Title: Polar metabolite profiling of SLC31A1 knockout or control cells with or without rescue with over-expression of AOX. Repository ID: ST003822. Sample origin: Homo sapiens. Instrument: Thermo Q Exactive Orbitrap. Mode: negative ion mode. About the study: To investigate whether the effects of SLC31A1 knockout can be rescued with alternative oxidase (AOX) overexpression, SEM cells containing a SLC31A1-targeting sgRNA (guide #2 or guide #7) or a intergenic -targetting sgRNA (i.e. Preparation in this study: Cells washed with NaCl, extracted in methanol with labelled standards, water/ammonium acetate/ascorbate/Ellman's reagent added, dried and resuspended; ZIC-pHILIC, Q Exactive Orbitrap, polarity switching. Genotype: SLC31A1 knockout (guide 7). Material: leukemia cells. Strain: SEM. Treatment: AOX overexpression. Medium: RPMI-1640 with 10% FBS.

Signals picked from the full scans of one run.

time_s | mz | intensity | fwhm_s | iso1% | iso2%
459 | 123.902 | 9.1e4 | 11 | - | -
459 | 405.086 | 8.4e4 | 14 | - | -
459 | 359.043 | 7.4e4 | 9 | - | -
459 | 305.069 | 7.2e4 | 12 | - | -
459 | 351.039 | 7.1e4 | 12 | - | -
459 | 132.019 | 7.1e4 | 11 | - | -
460 | 191.039 | 4.9e5 | 32 | - | -
460 | 276.041 | 4.9e5 | 15 | - | -
460 | 133.014 | 4.3e5 | 48 | - | -
460 | 157.124 | 3.5e5 | 66 | - | -
460 | 160.992 | 2.3e5 | 20 | - | -
460 | 86.025 | 1.9e5 | 35 | - | -
460 | 111.020 | 1.8e5 | 63 | - | -
460 | 305.024 | 1.6e5 | 10 | - | -
460 | 459.100 | 1.5e5 | 26 | - | -
460 | 226.018 | 1.5e5 | 11 | - | -
460 | 445.100 | 1.5e5 | 24 | - | -
460 | 130.051 | 1.4e5 | 44 | - | -
460 | 345.028 | 1.3e5 | 12 | - | -
460 | 397.009 | 1.2e5 | 11 | - | -
460 | 201.982 | 1.0e5 | 11 | - | -
460 | 295.886 | 9.2e4 | 12 | - | -
460 | 129.031 | 8.6e4 | 6 | - | -
460 | 394.069 | 7.2e4 | 6 | - | -
460 | 135.945 | 6.8e4 | 8 | - | -
462 | 389.074 | 5.0e5 | 29 | - | -
462 | 425.094 | 2.4e5 | 25 | - | -
462 | 258.023 | 1.2e5 | 11 | - | -
462 | 249.062 | 6.2e5 | 15 | - | -
462 | 71.014 | 4.1e5 | 6 | - | -
462 | 349.015 | 2.9e5 | 12 | - | -
462 | 266.999 | 2.3e5 | 16 | - | -
462 | 287.053 | 2.0e5 | 12 | - | -
462 | 179.056 | 1.6e5 | 35 | - | -
462 | 333.084 | 1.5e5 | 32 | - | -
462 | 349.059 | 1.2e5 | 29 | - | -
462 | 116.983 | 1.1e5 | 27 | - | -
462 | 379.070 | 9.0e4 | 8 | - | -
462 | 100.012 | 8.9e4 | 9 | - | -
462 | 207.051 | 8.8e4 | 8 | - | -
462 | 421.043 | 7.0e4 | 6 | - | -
462 | 413.095 | 6.9e4 | 18 | - | -
463 | 174.013 | 4.4e5 | 30 | - | -
463 | 283.068 | 2.3e5 | 18 | - | -
463 | 337.078 | 1.2e5 | 12 | - | -
463 | 250.065 | 8.2e4 | 5 | - | -
465 | 377.035 | 1.7e5 | 30 | - | -
465 | 291.053 | 8.5e5 | 14 | - | -
465 | 366.074 | 6.2e5 | 8 | - | -
465 | 112.988 | 4.6e5 | 12 | - | -
465 | 446.991 | 4.2e5 | 11 | 27 | 7
465 | 290.057 | 2.7e5 | 12 | - | -
465 | 373.063 | 1.8e5 | 21 | - | -
465 | 247.063 | 1.7e5 | 8 | - | -
465 | 338.051 | 1.2e5 | 5 | - | -
466 | 365.014 | 2.4e5 | 16 | - | -
466 | 267.072 | 1.6e5 | 15 | - | -
466 | 397.063 | 9.6e4 | 17 | - | -
466 | 163.031 | 1.2e6 | 17 | - | -
466 | 337.048 | 1.0e6 | 12 | - | -
466 | 368.073 | 3.7e5 | 8 | - | -
466 | 356.056 | 3.1e5 | 18 | - | -
466 | 370.017 | 2.3e5 | 10 | - | -
466 | 124.988 | 1.9e5 | 24 | - | -
466 | 535.054 | 1.5e5 | 12 | - | -
466 | 516.038 | 9.6e4 | 8 | - | -
466 | 233.155 | 8.5e4 | 6 | - | -
466 | 275.022 | 8.0e4 | 5 | - | -
468 | 359.084 | 1.3e5 | 9 | - | -
468 | 196.055 | 7.9e5 | 12 | - | -
468 | 201.052 | 5.7e5 | 12 | - | -
468 | 329.063 | 2.5e5 | 11 | - | -
468 | 222.981 | 1.4e5 | 7 | - | -
468 | 292.056 | 1.1e5 | 7 | - | -
468 | 395.045 | 1.0e5 | 19 | - | -
468 | 229.997 | 8.9e4 | 7 | - | -
468 | 276.073 | 8.8e4 | 3 | - | -
468 | 323.026 | 8.1e4 | 9 | - | -
468 | 449.008 | 6.8e4 | 4 | - | -
469 | 117.019 | 1.4e6 | 8 | - | -
469 | 87.009 | 1.2e6 | 11 | - | -
469 | 135.023 | 9.5e5 | 10 | - | -
469 | 71.014 | 9.1e5 | 9 | - | -
469 | 338.062 | 7.0e5 | 7 | - | -
469 | 211.002 | 4.5e5 | 13 | - | -
469 | 515.035 | 3.5e5 | 8 | - | -
469 | 167.021 | 3.4e5 | 9 | - | -
469 | 441.089 | 2.1e5 | 23 | - | -
469 | 353.037 | 2.0e5 | 12 | - | -
469 | 256.237 | 1.6e5 | 4 | - | -
469 | 394.010 | 1.5e5 | 13 | - | -
469 | 365.084 | 1.3e5 | 7 | - | -
469 | 247.027 | 1.3e5 | 4 | - | -
469 | 231.032 | 1.2e5 | 8 | - | -
469 | 381.067 | 9.9e4 | 11 | - | -
469 | 345.047 | 8.9e4 | 4 | - | -
469 | 234.034 | 8.9e4 | 3 | - | -
469 | 248.078 | 8.1e4 | 6 | - | -
469 | 289.018 | 7.2e4 | 4 | - | -
471 | 369.086 | 2.4e5 | 10 | - | -
471 | 219.051 | 9.2e5 | 15 | - | -
471 | 163.081 | 8.5e5 | 12 | - | -
471 | 162.969 | 7.8e5 | 12 | - | -
471 | 154.015 | 6.8e5 | 74 | - | -
471 | 210.983 | 6.2e5 | 29 | - | -
471 | 338.078 | 5.9e5 | 7 | - | -
471 | 105.008 | 5.6e5 | 12 | - | -
471 | 371.030 | 4.1e5 | 6 | - | -
471 | 213.982 | 3.6e5 | 65 | - | -
471 | 91.022 | 3.3e5 | 6 | - | -
471 | 488.042 | 2.3e5 | 4 | - | -
471 | 195.811 | 2.0e5 | 6 | - | -
471 | 166.033 | 1.9e5 | 12 | - | -
471 | 365.075 | 1.8e5 | 4 | - | -
471 | 293.069 | 1.7e5 | 7 | - | -
471 | 225.041 | 1.6e5 | 4 | - | -
471 | 144.002 | 1.6e5 | 12 | - | -
471 | 250.029 | 1.5e5 | 4 | - | -
471 | 116.983 | 1.5e5 | 6 | - | -
471 | 332.072 | 1.4e5 | 6 | - | -
471 | 485.031 | 1.2e5 | 4 | - | -
471 | 374.114 | 1.0e5 | 11 | - | -
471 | 264.061 | 9.8e4 | 4 | - | -
471 | 273.073 | 9.8e4 | 3 | - | -
471 | 248.047 | 8.0e4 | 12 | - | -
472 | 341.019 | 1.4e6 | 8 | 11 | -
472 | 487.040 | 3.3e5 | 9 | - | -
472 | 163.018 | 1.4e6 | 7 | - | -
472 | 167.045 | 1.3e6 | 9 | - | -
472 | 185.010 | 1.1e6 | 17 | - | -
472 | 310.067 | 9.7e5 | 9 | - | -
472 | 321.046 | 9.6e5 | 13 | - | -
472 | 135.039 | 8.5e5 | 6 | - | -
472 | 135.020 | 5.4e5 | 6 | - | -
472 | 249.043 | 5.2e5 | 10 | - | -
472 | 138.038 | 2.5e5 | 9 | - | -
472 | 300.066 | 2.2e5 | 7 | - | -
472 | 391.002 | 2.1e5 | 7 | - | -
472 | 228.000 | 2.1e5 | 21 | - | -
472 | 343.068 | 1.8e5 | 6 | - | -
472 | 354.069 | 1.7e5 | 7 | - | -
472 | 350.976 | 1.4e5 | 3 | - | -
472 | 423.080 | 1.3e5 | 7 | - | -
472 | 353.018 | 1.2e5 | 6 | - | -
472 | 284.268 | 1.0e5 | 4 | - | -
472 | 487.095 | 1.0e5 | 4 | - | -
472 | 222.981 | 9.4e4 | 4 | - | -
474 | 263.058 | 8.7e5 | 9 | - | -
474 | 226.013 | 7.1e5 | 24 | - | -
474 | 163.035 | 5.2e5 | 7 | - | -
474 | 316.991 | 4.4e5 | 10 | 9 | 7
474 | 197.808 | 4.1e5 | 9 | - | -
474 | 183.007 | 3.3e5 | 12 | - | -
474 | 351.056 | 2.9e5 | 9 | - | -
474 | 418.996 | 2.6e5 | 9 | - | -
474 | 343.035 | 2.1e5 | 9 | - | -
474 | 357.069 | 1.7e5 | 6 | - | -
474 | 387.058 | 1.5e5 | 4 | - | -
474 | 359.063 | 1.5e5 | 4 | - | -
474 | 292.068 | 1.4e5 | 4 | - | -
475 | 313.024 | 1.4e6 | 6 | 14 | -
475 | 323.009 | 3.6e5 | 6 | 14 | -
475 | 431.051 | 2.3e5 | 6 | - | -
475 | 228.994 | 1.1e6 | 27 | - | -
475 | 459.046 | 3.9e5 | 7 | 17 | -
475 | 192.989 | 3.4e5 | 10 | - | -
475 | 295.013 | 2.9e5 | 6 | - | -
475 | 228.010 | 2.6e5 | 10 | - | -
475 | 226.018 | 2.0e5 | 7 | - | -
475 | 198.986 | 1.8e5 | 9 | - | -
475 | 449.075 | 1.8e5 | 9 | - | -
475 | 322.002 | 1.7e5 | 9 | - | -
475 | 325.059 | 1.6e5 | 4 | - | -
475 | 393.069 | 1.6e5 | 6 | - | -
475 | 349.058 | 1.5e5 | 4 | - | -
475 | 330.021 | 1.4e5 | 6 | - | -
475 | 317.052 | 1.4e5 | 9 | - | -
475 | 237.062 | 1.4e5 | 12 | - | -
475 | 420.087 | 1.3e5 | 4 | - | -
475 | 237.125 | 1.2e5 | 4 | - | -
475 | 275.013 | 1.2e5 | 4 | - | -
475 | 320.063 | 1.1e5 | 4 | - | -
475 | 341.075 | 1.1e5 | 9 | - | -
477 | 189.041 | 5.2e5 | 10 | - | -
477 | 343.052 | 3.8e5 | 6 | - | -
477 | 112.987 | 3.2e5 | 9 | - | -
477 | 381.031 | 1.6e5 | 4 | - | -
477 | 223.046 | 1.4e5 | 4 | - | -
477 | 239.004 | 1.2e5 | 4 | - | -
477 | 405.087 | 1.1e5 | 4 | - | -
477 | 246.058 | 1.1e5 | 4 | - | -
478 | 249.025 | 1.4e6 | 25 | - | -
478 | 311.062 | 1.3e6 | 10 | - | -
478 | 144.967 | 1.3e6 | 4 | - | -
478 | 305.016 | 4.1e5 | 3 | - | -
478 | 315.057 | 3.0e5 | 7 | - | -
478 | 331.029 | 2.8e5 | 26 | - | -
478 | 322.994 | 2.1e5 | 6 | - | -
478 | 448.079 | 1.7e5 | 4 | - | -
478 | 229.036 | 1.5e5 | 4 | - | -
478 | 405.029 | 1.3e5 | 12 | - | -
478 | 375.999 | 1.2e5 | 23 | - | -
478 | 345.046 | 1.1e5 | 4 | - | -
480 | 497.025 | 1.4e5 | 6 | - | -
480 | 145.033 | 7.4e5 | 6 | - | -
480 | 216.994 | 3.3e5 | 7 | - | -
480 | 237.125 | 1.4e5 | 4 | - | -
480 | 364.059 | 1.2e5 | 15 | - | -
481 | 145.004 | 1.1e6 | 11 | - | -
481 | 383.048 | 1.1e6 | 10 | 16 | 3
481 | 155.000 | 8.3e5 | 9 | - | -
481 | 148.022 | 6.6e5 | 11 | - | -
481 | 149.046 | 6.2e5 | 15 | - | -
481 | 202.973 | 4.6e5 | 14 | - | -
481 | 311.052 | 3.2e5 | 9 | - | -
481 | 351.094 | 2.0e5 | 15 | 8 | -
481 | 392.037 | 1.7e5 | 8 | - | -
481 | 296.016 | 1.7e5 | 4 | - | -
481 | 264.073 | 1.4e5 | 4 | - | -
483 | 192.023 | 9.9e5 | 20 | - | -
483 | 391.033 | 8.9e5 | 9 | - | -
483 | 365.054 | 8.1e5 | 12 | 10 | -
483 | 214.997 | 7.6e5 | 15 | - | -
483 | 112.988 | 5.3e5 | 9 | - | -
483 | 83.014 | 5.2e5 | 44 | - | -
483 | 288.041 | 4.8e5 | 17 | - | -
483 | 345.028 | 4.5e5 | 8 | 8 | -
483 | 390.037 | 4.3e5 | 3 | - | -
483 | 191.039 | 4.0e5 | 15 | - | -
483 | 86.001 | 3.5e5 | 12 | - | -
483 | 183.007 | 2.8e5 | 11 | - | -
483 | 73.029 | 2.5e5 | 11 | - | -
483 | 379.033 | 2.5e5 | 9 | - | -
483 | 273.043 | 1.9e5 | 4 | - | -
483 | 222.992 | 1.7e5 | 6 | - | -
483 | 469.084 | 1.5e5 | 4 | - | -
483 | 321.083 | 1.4e5 | 17 | - | -
483 | 318.052 | 1.2e5 | 4 | - | -
483 | 350.079 | 1.2e5 | 4 | - | -
484 | 316.037 | 1.4e5 | 20 | - | -
484 | 116.007 | 9.0e5 | 14 | - | -
484 | 130.023 | 7.8e5 | 17 | - | -
484 | 140.983 | 6.8e5 | 14 | - | -
484 | 88.040 | 6.4e5 | 21 | - | -
484 | 160.025 | 4.7e5 | 18 | - | -
484 | 285.026 | 3.0e5 | 24 | 7 | -
484 | 371.047 | 2.2e5 | 12 | - | -
484 | 379.070 | 1.9e5 | 9 | - | -
484 | 322.048 | 1.8e5 | 17 | - | -
484 | 262.057 | 1.8e5 | 3 | - | -
484 | 315.034 | 1.8e5 | 44 | - | -
484 | 365.074 | 1.2e5 | 5 | - | -
486 | 145.063 | 9.9e5 | 6 | - | -
486 | 235.046 | 8.4e5 | 17 | - | -
486 | 290.041 | 3.2e5 | 8 | - | -
486 | 319.049 | 3.1e5 | 6 | - | -
486 | 339.058 | 2.8e5 | 5 | - | -
486 | 299.022 | 2.6e5 | 9 | - | -
486 | 313.018 | 2.5e5 | 9 | - | -
486 | 325.079 | 1.9e5 | 5 | - | -
486 | 227.202 | 1.8e5 | 5 | - | -
486 | 117.008 | 1.7e5 | 6 | - | -
486 | 419.084 | 1.4e5 | 5 | - | -
486 | 433.062 | 1.3e5 | 6 | 13 | -
486 | 506.981 | 1.3e5 | 9 | - | -
486 | 381.031 | 1.3e5 | 5 | - | -
486 | 344.031 | 1.2e5 | 8 | - | -
486 | 283.068 | 1.1e5 | 5 | - | -
487 | 373.079 | 6.9e5 | 24 | - | -
487 | 362.042 | 6.8e5 | 11 | - | -
487 | 317.033 | 5.9e5 | 18 | - | -
487 | 323.044 | 4.7e5 | 20 | 5 | -
487 | 291.084 | 3.7e5 | 15 | - | -
487 | 234.062 | 2.5e5 | 8 | - | -
487 | 233.031 | 2.2e5 | 29 | - | -
487 | 469.030 | 2.0e5 | 5 | 7 | -
487 | 305.033 | 2.0e5 | 5 | - | -
487 | 323.080 | 1.9e5 | 12 | - | -
487 | 515.090 | 1.6e5 | 20 | - | -
487 | 291.053 | 1.5e5 | 11 | - | -
487 | 283.045 | 1.4e5 | 9 | - | -
487 | 395.064 | 1.3e5 | 17 | - | -
487 | 350.042 | 1.2e5 | 5 | - | -
487 | 446.992 | 1.2e5 | 5 | - | -
487 | 225.041 | 1.1e5 | 5 | - | -
487 | 236.050 | 1.0e5 | 5 | - | -
487 | 477.070 | 1.0e5 | 6 | - | -
487 | 356.056 | 9.7e4 | 5 | - | -
487 | 358.040 | 9.2e4 | 12 | 18 | -
487 | 291.009 | 8.6e4 | 5 | - | -
487 | 465.070 | 8.4e4 | 5 | - | -
487 | 347.003 | 7.7e4 | 5 | - | -
489 | 174.041 | 8.0e5 | 32 | - | -
489 | 178.992 | 3.5e5 | 38 | - | -
489 | 100.040 | 2.2e5 | 8 | - | -
489 | 350.976 | 1.0e5 | 5 | - | -
489 | 309.084 | 9.0e4 | 14 | - | -
489 | 332.032 | 8.5e4 | 6 | - | -
489 | 277.038 | 8.4e4 | 8 | - | -
489 | 247.995 | 8.2e4 | 5 | - | -
489 | 364.097 | 7.6e4 | 3 | - | -
490 | 280.984 | 1.0e5 | 6 | - | -
490 | 351.038 | 3.6e5 | 10 | - | -
490 | 127.999 | 3.4e5 | 104 | - | -
490 | 142.015 | 1.5e5 | 8 | - | -
490 | 375.057 | 1.4e5 | 5 | - | -
490 | 366.075 | 1.1e5 | 8 | - | -
490 | 378.075 | 1.0e5 | 11 | - | -
490 | 563.950 | 9.7e4 | 14 | - | -
490 | 523.074 | 9.2e4 | 3 | - | -
490 | 246.034 | 7.6e4 | 5 | - | -
490 | 361.060 | 7.4e4 | 6 | - | -
490 | 430.068 | 7.3e4 | 5 | - | -
490 | 461.076 | 7.1e4 | 5 | - | -
490 | 313.057 | 7.1e4 | 5 | - | -
492 | 305.052 | 1.1e6 | 15 | - | -
492 | 139.985 | 5.3e5 | 18 | - | -
492 | 232.055 | 4.0e5 | 11 | - | -
492 | 253.057 | 2.7e5 | 17 | - | -
492 | 279.072 | 2.1e5 | 12 | - | -
492 | 183.030 | 1.9e5 | 11 | - | -
492 | 367.089 | 1.3e5 | 17 | - | -
492 | 172.025 | 1.3e5 | 20 | - | -
492 | 546.958 | 8.8e4 | 9 | - | -
492 | 273.074 | 8.3e4 | 5 | - | -
492 | 391.070 | 7.4e4 | 5 | - | -
492 | 382.965 | 7.4e4 | 3 | - | -
492 | 419.064 | 7.2e4 | 6 | - | -
492 | 378.050 | 7.1e4 | 8 | - | -
492 | 230.067 | 6.9e4 | 6 | - | -
493 | 249.062 | 5.7e5 | 16 | - | -
493 | 324.066 | 3.1e5 | 15 | - | -
493 | 122.991 | 2.2e5 | 6 | - | -
493 | 164.989 | 1.8e5 | 8 | - | -
493 | 166.054 | 1.5e5 | 27 | - | -
493 | 350.042 | 1.3e5 | 6 | - | -
493 | 417.067 | 1.2e5 | 11 | - | -
493 | 230.987 | 1.1e5 | 5 | - | -
493 | 105.008 | 1.1e5 | 6 | - | -
493 | 374.082 | 9.1e4 | 26 | - | -
493 | 368.073 | 9.0e4 | 5 | - | -
493 | 248.078 | 8.8e4 | 5 | - | -
493 | 561.971 | 7.1e4 | 9 | - | -
493 | 321.028 | 6.8e4 | 18 | - | -
493 | 406.071 | 6.8e4 | 18 | - | -
493 | 86.025 | 6.7e4 | 6 | - | -
495 | 144.968 | 8.0e5 | 11 | - | -
495 | 179.020 | 3.3e5 | 17 | - | -
495 | 123.009 | 2.5e5 | 38 | - | -
495 | 145.028 | 1.8e5 | 6 | - | -
495 | 222.992 | 1.7e5 | 11 | - | -
495 | 193.024 | 1.4e5 | 8 | - | -
495 | 100.012 | 1.2e5 | 14 | - | -
495 | 407.064 | 1.1e5 | 11 | - | -
495 | 405.085 | 1.1e5 | 7 | - | -
495 | 334.058 | 1.0e5 | 8 | - | -
495 | 276.988 | 1.0e5 | 5 | - | -
495 | 350.055 | 1.0e5 | 9 | - | -
495 | 233.056 | 9.3e4 | 5 | - | -
495 | 431.065 | 9.0e4 | 5 | - | -
495 | 361.042 | 7.7e4 | 17 | - | -
495 | 363.075 | 6.9e4 | 5 | - | -
496 | 257.982 | 8.0e5 | 3 | 14 | -
496 | 264.073 | 1.7e5 | 18 | - | -
496 | 381.049 | 1.6e5 | 17 | - | -
496 | 350.976 | 8.9e4 | 5 | - | -
496 | 151.004 | 8.6e5 | 18 | - | -
496 | 201.041 | 5.1e5 | 39 | - | -
496 | 363.094 | 2.4e5 | 17 | - | -
496 | 325.042 | 1.8e5 | 8 | - | -
496 | 307.032 | 1.8e5 | 8 | - | -
496 | 159.030 | 1.7e5 | 27 | - | -
496 | 161.036 | 1.6e5 | 6 | - | -
496 | 250.029 | 1.6e5 | 6 | - | -
496 | 199.991 | 1.5e5 | 11 | - | -
496 | 170.018 | 1.5e5 | 12 | - | -
496 | 158.994 | 1.4e5 | 8 | - | -
496 | 162.970 | 1.3e5 | 14 | - | -
496 | 162.013 | 1.3e5 | 9 | - | -
496 | 467.084 | 1.3e5 | 12 | - | -
496 | 239.004 | 1.2e5 | 14 | - | -
496 | 487.096 | 1.1e5 | 14 | - | -
496 | 375.076 | 9.8e4 | 12 | - | -
496 | 171.067 | 9.6e4 | 11 | - | -
496 | 349.022 | 7.8e4 | 5 | - | -
498 | 155.001 | 1.2e6 | 38 | - | -
498 | 135.025 | 5.4e5 | 8 | - | -
498 | 327.058 | 3.7e5 | 15 | - | -
498 | 349.040 | 3.0e5 | 15 | - | -
498 | 351.075 | 1.8e5 | 20 | - | -
498 | 279.072 | 1.7e5 | 18 | - | -
498 | 267.072 | 1.7e5 | 18 | - | -
498 | 116.983 | 1.6e5 | 20 | - | -
498 | 319.031 | 1.5e5 | 32 | - | -
498 | 227.202 | 1.5e5 | 6 | - | -
498 | 207.051 | 1.4e5 | 12 | - | -
498 | 173.046 | 1.2e5 | 12 | - | -
498 | 114.056 | 1.2e5 | 17 | - | -
498 | 165.997 | 1.2e5 | 18 | - | -
498 | 354.058 | 6.9e4 | 5 | - | -
